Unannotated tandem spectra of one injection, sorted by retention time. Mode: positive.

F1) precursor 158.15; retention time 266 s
#Peak m/z|int
97.0081|3.87
102.0917|26.25
106.9922|9.30
125.0026|9.41
158.1539|100.00

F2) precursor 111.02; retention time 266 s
#Peak m/z|int
83.0498|5.70
87.0046|20.25
88.0047|100.00
97.0099|30.37

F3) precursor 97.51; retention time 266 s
#Peak m/z|int
86.0071|100.00
88.9529|11.04
90.9483|10.47

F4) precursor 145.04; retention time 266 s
#Peak m/z|int
103.9559|14.98
121.9663|100.00
122.0194|32.74

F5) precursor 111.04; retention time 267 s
#Peak m/z|int
87.0046|9.68
88.0047|100.00
93.0703|6.84
97.0099|36.40

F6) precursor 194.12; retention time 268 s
#Peak m/z|int
82.9339|2.35
135.0441|36.06
141.9703|17.98
142.9781|1.48
156.9575|1.78
170.9729|21.35
194.1175|100.00

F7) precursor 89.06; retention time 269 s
#Peak m/z|int
87.0045|100.00

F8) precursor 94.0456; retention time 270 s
#Peak m/z|int
80.0350|30.20
82.0143|100.00
83.0153|4.11

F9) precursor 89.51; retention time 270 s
#Peak m/z|int
87.0046|100.00

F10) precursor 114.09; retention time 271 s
#Peak m/z|int
90.9481|52.15
91.0016|2.79
96.0811|4.07
114.0915|100.00

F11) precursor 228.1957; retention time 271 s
#Peak m/z|int
81.0704|38.29
83.0861|38.07
93.0703|9.86
95.0859|100.00
97.0653|9.56
97.1016|27.52
105.0706|7.63
107.0857|9.25
109.1014|63.98
111.0807|12.94
119.0855|13.83
123.0805|8.15
123.1171|10.26
133.1009|24.45
137.0963|7.99
147.1168|13.58
151.1483|10.60
175.1479|66.15
193.1585|15.72

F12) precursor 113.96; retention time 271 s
#Peak m/z|int
90.9482|100.00
91.0016|13.78
96.0812|8.43
108.9589|8.09
113.9638|58.65

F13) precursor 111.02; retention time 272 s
#Peak m/z|int
83.0499|7.09
87.0045|15.69
88.0047|100.00
97.0099|45.68

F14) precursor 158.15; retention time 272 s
#Peak m/z|int
97.0079|4.87
102.0917|26.95
106.9923|12.87
125.0026|14.66
158.1539|100.00

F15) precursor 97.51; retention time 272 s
#Peak m/z|int
86.0070|100.00
88.9530|10.00

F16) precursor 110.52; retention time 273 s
#Peak m/z|int
87.0045|100.00
88.0047|16.44
90.9482|4.56
96.0097|4.29
97.0099|4.76

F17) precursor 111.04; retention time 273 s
#Peak m/z|int
87.0045|10.86
88.0047|100.00
93.0704|7.72
97.0099|24.85

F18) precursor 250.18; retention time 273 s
#Peak m/z|int
103.1274|5.41
110.9875|6.25
161.0960|9.30
162.0996|29.57
193.0008|5.78
229.2730|7.27
250.1773|100.00

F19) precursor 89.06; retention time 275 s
#Peak m/z|int
87.0046|100.00

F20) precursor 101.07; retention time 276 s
#Peak m/z|int
83.0497|100.00
84.0895|9.38
89.0024|20.19
99.0064|4.72
101.0717|21.66

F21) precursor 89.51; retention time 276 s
#Peak m/z|int
87.0046|100.00

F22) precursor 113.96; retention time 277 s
#Peak m/z|int
81.9965|4.18
90.9482|100.00
91.0015|8.93
96.0811|10.13
97.0652|5.00
108.9586|4.75
113.9639|56.60

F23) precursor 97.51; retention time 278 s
#Peak m/z|int
80.9988|6.14
86.0069|100.00

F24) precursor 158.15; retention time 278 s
#Peak m/z|int
97.0082|6.62
102.0917|26.95
106.9922|15.22
116.1070|1.08
125.0024|18.42
158.1539|100.00

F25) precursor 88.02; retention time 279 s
#Peak m/z|int
86.0069|60.69
88.0221|100.00

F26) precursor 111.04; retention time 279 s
#Peak m/z|int
87.0046|12.11
88.0047|100.00
93.0704|12.50
97.0099|30.05

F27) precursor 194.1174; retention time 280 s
#Peak m/z|int
82.9339|2.10
113.9639|1.20
135.0441|28.96
141.9706|17.15
142.9782|4.32
156.9572|1.82
170.9731|24.21
194.1175|100.00

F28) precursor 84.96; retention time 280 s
#Peak m/z|int
84.9602|100.00
85.0290|20.02
85.0515|1.95
85.0652|6.99

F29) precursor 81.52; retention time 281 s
#Peak m/z|int
81.0176|100.00
81.0453|4.51
81.0704|89.84

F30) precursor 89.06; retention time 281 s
#Peak m/z|int
87.0045|100.00

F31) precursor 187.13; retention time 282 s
#Peak m/z|int
83.0862|17.53
84.9605|5.36
88.0221|100.00
105.9353|4.88
111.0444|4.11
116.9519|7.16
128.9509|5.18
135.9449|5.04
159.0079|11.60
163.9089|5.26
163.9401|5.22
187.1263|69.48

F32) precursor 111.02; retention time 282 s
#Peak m/z|int
87.0046|10.33
88.0047|100.00
93.0704|5.86
97.0099|35.35

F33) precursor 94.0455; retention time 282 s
#Peak m/z|int
80.0348|26.61
82.0143|100.00
83.0155|4.21
92.0000|10.16
94.0419|4.70

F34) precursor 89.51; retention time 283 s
#Peak m/z|int
87.0046|100.00

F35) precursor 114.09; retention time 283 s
#Peak m/z|int
90.9482|45.26
91.0016|4.96
91.0579|2.01
96.0813|5.39
108.9586|4.79
114.0916|100.00

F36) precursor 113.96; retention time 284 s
#Peak m/z|int
90.9482|100.00
91.0015|8.65
96.0811|9.66
108.9586|6.18

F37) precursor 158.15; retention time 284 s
#Peak m/z|int
97.0080|5.14
102.0918|24.07
106.9923|11.61
125.0026|12.49
158.1539|100.00

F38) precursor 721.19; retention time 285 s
#Peak m/z|int
589.1478|13.43
630.1445|10.28
643.1541|16.96
648.1579|100.00
661.1655|64.50
662.1641|4.07
706.1617|6.38
721.1887|12.70

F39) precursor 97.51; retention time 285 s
#Peak m/z|int
86.0070|100.00
88.9522|6.93

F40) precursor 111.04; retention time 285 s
#Peak m/z|int
87.0046|11.50
88.0047|100.00
93.0703|6.32
97.0100|33.42

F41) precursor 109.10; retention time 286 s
#Peak m/z|int
81.0341|8.72
81.0704|39.65
86.0070|57.23
107.0860|4.74
109.1015|100.00

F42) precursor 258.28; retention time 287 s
#Peak m/z|int
85.1017|32.64
140.0681|29.86
141.0719|21.12
172.1540|3.88
180.1749|4.91
198.2214|4.94
226.1798|23.17
240.2669|5.25
258.2793|100.00

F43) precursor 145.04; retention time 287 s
#Peak m/z|int
103.9559|15.34
121.9663|100.00
122.0194|27.69

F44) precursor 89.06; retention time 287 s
#Peak m/z|int
87.0046|100.00

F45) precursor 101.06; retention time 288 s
#Peak m/z|int
83.0498|100.00
89.0024|16.78
101.0602|43.38

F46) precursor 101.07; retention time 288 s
#Peak m/z|int
83.0497|100.00
89.0026|17.03
98.0080|8.83
101.0716|20.67

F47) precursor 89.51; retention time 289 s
#Peak m/z|int
87.0046|100.00

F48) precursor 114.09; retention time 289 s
#Peak m/z|int
90.9482|47.00
91.0016|4.38
96.0812|4.49
108.9585|3.17
114.0916|100.00

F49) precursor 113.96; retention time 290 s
#Peak m/z|int
90.9482|100.00
91.0015|8.42
91.0578|4.44
96.0812|9.50
108.9585|7.62
113.9639|58.71

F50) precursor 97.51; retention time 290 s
#Peak m/z|int
86.0071|100.00
90.9484|6.22

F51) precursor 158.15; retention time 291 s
#Peak m/z|int
84.9603|1.19
97.0080|3.35
102.0917|23.49
106.9924|10.05
125.0025|10.57
158.1538|100.00

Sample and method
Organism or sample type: Streptomyces albus
Instrument: Q Exactive
Preparation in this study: Grown on ISP2 agar for 6 days; extracted with butanol or methanol; analysed on a Q Exactive.
Study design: Streptomyces albus ATCC 21838 was grown on ISP2 agar and extracted with butanol and methanol to profile its metabolites.
Medium: ISP2 agar
Extract: methanol
Time: 6 days
Strain: ATCC 21838
Study: Streptomyces albus ATCC 21838
Repository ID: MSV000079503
